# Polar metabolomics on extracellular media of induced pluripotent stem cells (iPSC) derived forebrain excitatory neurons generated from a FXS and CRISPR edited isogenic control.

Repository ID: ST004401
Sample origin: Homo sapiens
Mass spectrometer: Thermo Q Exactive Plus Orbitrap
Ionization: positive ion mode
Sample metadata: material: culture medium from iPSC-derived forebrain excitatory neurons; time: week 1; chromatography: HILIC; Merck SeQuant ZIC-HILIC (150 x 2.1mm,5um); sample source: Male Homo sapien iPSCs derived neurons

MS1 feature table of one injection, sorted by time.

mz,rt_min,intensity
227.103,3.26,6.1e4
106.065,3.26,4.9e4
196.119,3.28,3.1e5
106.053,3.28,9.7e4
187.144,3.28,5.5e4
105.074,3.28,4.6e4
149.082,3.30,2.2e5
96.045,3.30,1.5e5
260.149,3.30,1.1e5
315.112,3.30,8.5e4
248.114,3.30,7.0e4
776.139,3.30,6.5e4
208.181,3.30,5.4e4
123.051,3.33,3.6e5
843.159,3.33,2.7e5
633.171,3.33,1.8e5
123.061,3.33,1.6e5
119.060,3.33,1.5e5
206.093,3.33,1.2e5
177.077,3.33,9.0e4
259.107,3.33,6.2e4
161.082,3.33,6.1e4
123.046,3.33,6.0e4
150.091,3.33,5.5e4
132.081,3.33,5.3e4
206.154,3.33,4.8e4
489.157,3.33,4.5e4
137.090,3.33,3.8e4
180.088,3.33,3.6e4
80.050,3.35,3.0e5
89.080,3.35,1.6e5
120.066,3.35,6.9e4
239.106,3.35,6.3e4
172.169,3.35,4.4e4
91.055,3.38,4.7e5
303.123,3.38,2.0e5
164.082,3.38,1.7e5
97.040,3.38,1.6e5
123.069,3.38,9.7e4
118.082,3.38,9.2e4
142.098,3.38,9.1e4
288.155,3.38,8.9e4
123.067,3.38,8.9e4
184.108,3.38,7.7e4
108.056,3.38,7.1e4
237.134,3.38,7.1e4
318.077,3.38,6.6e4
235.119,3.38,6.5e4
196.108,3.38,5.9e4
170.129,3.38,4.9e4
302.124,3.38,3.9e4
232.040,3.40,1.5e5
139.098,3.40,1.4e5
428.275,3.40,9.1e4
137.107,3.40,5.7e4
144.113,3.40,5.3e4
216.123,3.42,1.3e5
128.107,3.42,1.0e5
173.100,3.42,9.3e4
92.058,3.42,7.0e4
133.079,3.42,6.0e4
162.066,3.42,5.0e4
85.040,3.42,4.6e4
282.136,3.42,4.2e4
119.049,3.45,1.8e5
147.076,3.45,6.4e4
138.055,3.47,1.0e5
162.149,3.47,7.0e4
399.027,3.47,6.4e4
121.051,3.47,5.1e4
222.149,3.47,4.7e4
178.131,3.50,1.9e5
165.114,3.50,1.1e5
343.133,3.50,8.6e4
206.117,3.50,7.5e4
323.117,3.50,5.0e4
152.107,3.50,4.5e4
141.051,3.50,4.4e4
101.060,3.50,4.3e4
84.064,3.50,4.0e4
109.101,3.50,3.9e4
136.087,3.52,3.9e5
151.098,3.52,2.6e5
250.093,3.52,2.4e5
99.092,3.52,1.7e5
148.097,3.52,1.1e5
115.050,3.52,1.0e5
100.051,3.52,9.6e4
118.090,3.52,9.0e4
84.045,3.52,7.6e4
170.117,3.52,6.0e4
104.037,3.52,5.1e4
131.126,3.52,4.8e4
164.057,3.52,4.6e4
133.101,3.52,3.8e4
192.102,3.52,3.3e4
178.199,3.52,3.1e4
263.096,3.54,2.2e5
178.114,3.54,1.7e5
188.093,3.54,1.0e5
